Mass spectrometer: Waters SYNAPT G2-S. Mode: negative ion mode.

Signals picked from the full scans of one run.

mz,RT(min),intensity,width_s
490.805,11.43,3.2e2,120
690.814,11.43,2.7e2,61
518.809,11.43,2.2e2,23
240.926,11.51,6.2e2,15
157.011,11.51,5.1e2,145
830.732,11.51,4.7e2,89
814.761,11.51,3.7e2,157
334.916,11.51,3.4e2,136
778.711,11.51,2.7e2,53
277.065,11.51,1.8e2,36
752.715,11.56,4.2e2,81
706.791,11.56,3.8e2,40
805.727,11.56,2.8e2,48
562.798,11.56,2.0e2,69
662.726,11.56,1.7e2,44
700.697,11.56,1.7e2,23
738.731,11.64,2.5e2,40
294.178,11.64,2.0e2,44
789.762,11.64,1.6e2,21
141.924,11.70,5.1e2,96
822.691,11.70,5.0e2,59
279.161,11.70,4.5e2,36
196.023,11.70,3.5e2,48
752.702,11.70,3.0e2,84
432.846,11.78,7.0e2,81
364.863,11.78,4.7e2,36
680.786,11.78,3.7e2,91
239.065,11.78,3.5e2,23
225.052,11.78,3.5e2,56
307.191,11.78,2.6e2,16
673.847,11.78,1.3e2,64
756.802,11.84,8.0e2,157
187.096,11.84,3.9e2,104
402.905,11.84,3.8e2,56
670.749,11.84,3.0e2,56
409.305,11.84,3.0e2,104
326.899,11.84,2.4e2,53
311.198,11.84,2.2e2,84
238.834,11.84,1.8e2,48
381.226,11.89,8.8e2,44
736.736,11.89,7.1e2,28
710.734,11.89,6.1e2,20
389.155,11.89,4.8e2,20
848.708,11.89,3.1e2,72
773.785,11.89,2.2e2,40
578.772,11.89,1.9e2,48
272.877,11.89,1.7e2,43
574.771,11.89,1.6e2,36
181.974,11.89,1.4e2,44
788.756,11.97,8.3e2,44
762.748,11.97,4.5e2,59
538.874,11.97,3.0e2,40
417.881,11.97,1.2e2,48
220.953,12.03,2.8e2,99
389.161,12.03,2.6e2,31
656.870,12.03,2.6e2,120
396.885,12.03,1.5e2,44
846.712,12.11,4.3e2,53
324.886,12.11,4.1e2,51
798.785,12.11,2.4e2,28
246.036,12.11,2.0e2,173
838.673,12.11,1.6e2,23
272.064,12.11,1.5e2,28
778.728,12.17,5.0e2,36
790.755,12.17,4.8e2,31
670.755,12.17,3.7e2,28
118.927,12.17,2.5e2,44
730.798,12.17,2.2e2,16
267.954,12.17,1.7e2,33
798.710,12.17,1.3e2,31
820.695,12.25,5.7e2,64
694.760,12.25,5.7e2,20
434.846,12.25,2.5e2,64
812.666,12.25,2.5e2,20
773.775,12.25,2.0e2,53
224.998,12.25,1.7e2,28
570.818,12.30,6.1e2,69
622.832,12.30,4.2e2,76
364.866,12.30,3.7e2,33
836.670,12.30,3.2e2,56
726.709,12.30,2.9e2,71
426.828,12.30,2.2e2,69
256.899,12.30,2.2e2,31
492.353,12.30,1.5e2,40
842.769,12.36,2.9e2,36
233.970,12.36,2.9e2,84
796.732,12.36,2.2e2,28
596.827,12.36,2.0e2,128
838.717,12.36,1.9e2,49
626.772,12.44,5.7e2,43
789.756,12.44,3.8e2,36
333.922,12.44,3.7e2,100
680.791,12.44,3.2e2,53
782.719,12.44,3.1e2,41
814.673,12.44,2.2e2,61
810.744,12.44,1.7e2,31
213.014,12.50,6.2e2,84
778.719,12.50,4.5e2,76
690.819,12.50,4.4e2,33
121.030,12.50,3.0e2,89
453.917,12.50,2.7e2,69
350.890,12.50,2.6e2,101
265.948,12.50,2.3e2,73
225.954,12.50,2.1e2,120
814.753,12.58,3.9e2,20
393.225,12.58,3.8e2,33
490.807,12.58,3.5e2,64
842.754,12.58,2.6e2,60
185.006,12.58,2.3e2,99
532.776,12.63,3.0e2,23
271.061,12.63,2.6e2,216
812.672,12.63,1.9e2,15
142.927,12.63,1.8e2,51
840.717,12.63,1.7e2,40
279.161,12.71,1.0e3,44
292.983,12.71,4.1e2,48
296.881,12.71,2.1e2,61
618.745,12.71,1.7e2,28
209.078,12.77,4.0e2,117
244.973,12.77,2.9e2,36
340.999,12.77,2.8e2,84
183.011,12.83,9.6e2,40
138.019,12.83,4.4e2,60
395.122,12.83,2.8e2,51
356.155,12.83,2.6e2,64
213.036,12.83,2.6e2,64
836.683,12.83,2.5e2,81
576.765,12.83,1.9e2,25
683.035,12.83,1.8e2,20
353.195,12.83,1.8e2,28
736.737,12.91,8.2e2,61
491.350,12.91,4.2e2,120
690.812,12.91,2.9e2,44
794.705,12.91,2.5e2,43
104.954,12.97,5.2e2,96
425.254,12.97,3.9e2,23
165.978,12.97,3.8e2,84
814.768,12.97,3.1e2,28
137.891,12.97,2.6e2,77
834.706,12.97,1.3e2,36
768.685,13.04,3.7e2,32
492.803,13.04,3.3e2,25
294.179,13.04,2.8e2,53
256.899,13.04,2.6e2,16
337.199,13.04,2.0e2,53
170.943,13.10,5.3e2,64
406.848,13.10,4.3e2,45
426.254,13.10,2.9e2,16
129.975,13.18,8.0e2,93
364.860,13.18,5.9e2,40
516.807,13.18,5.6e2,104
794.694,13.18,5.2e2,56
237.943,13.18,4.5e2,32
822.743,13.18,4.4e2,25
843.739,13.18,3.6e2,15
358.843,13.18,3.3e2,28
848.706,13.24,1.0e3,17
820.700,13.24,1.0e3,25
710.736,13.24,6.6e2,28
553.853,13.24,5.6e2,20
764.745,13.24,5.3e2,36
836.673,13.24,5.2e2,12
796.692,13.24,4.8e2,65
425.249,13.24,4.6e2,28
822.698,13.24,4.3e2,20
817.733,13.24,3.8e2,28
448.817,13.24,3.4e2,32
132.900,13.24,2.6e2,96
486.861,13.30,9.6e2,25
458.859,13.30,9.1e2,28
654.776,13.30,9.1e2,20
402.903,13.30,9.0e2,17
322.889,13.30,8.9e2,76
778.724,13.30,8.5e2,17
351.217,13.30,8.1e2,17
610.803,13.30,7.8e2,33
474.833,13.30,7.7e2,45
254.903,13.30,6.9e2,12
134.865,13.30,6.9e2,60
470.887,13.30,6.4e2,17
752.711,13.30,6.3e2,37
266.930,13.30,5.1e2,20
132.868,13.30,4.9e2,53
628.777,13.30,4.9e2,17
642.750,13.30,4.7e2,28
670.753,13.30,4.3e2,25
839.721,13.30,3.3e2,20
307.191,13.30,3.0e2,84
125.929,13.30,3.0e2,32
338.861,13.38,4.1e2,20
194.904,13.52,9.5e2,51
200.879,13.52,9.0e2,20
164.927,13.52,7.4e2,13
367.900,13.52,2.7e2,36
219.844,13.57,9.5e2,12
185.884,13.57,9.1e2,20
265.825,13.57,8.8e2,12
221.841,13.57,7.5e2,20
149.994,13.57,6.5e2,32
279.853,13.57,4.4e2,28
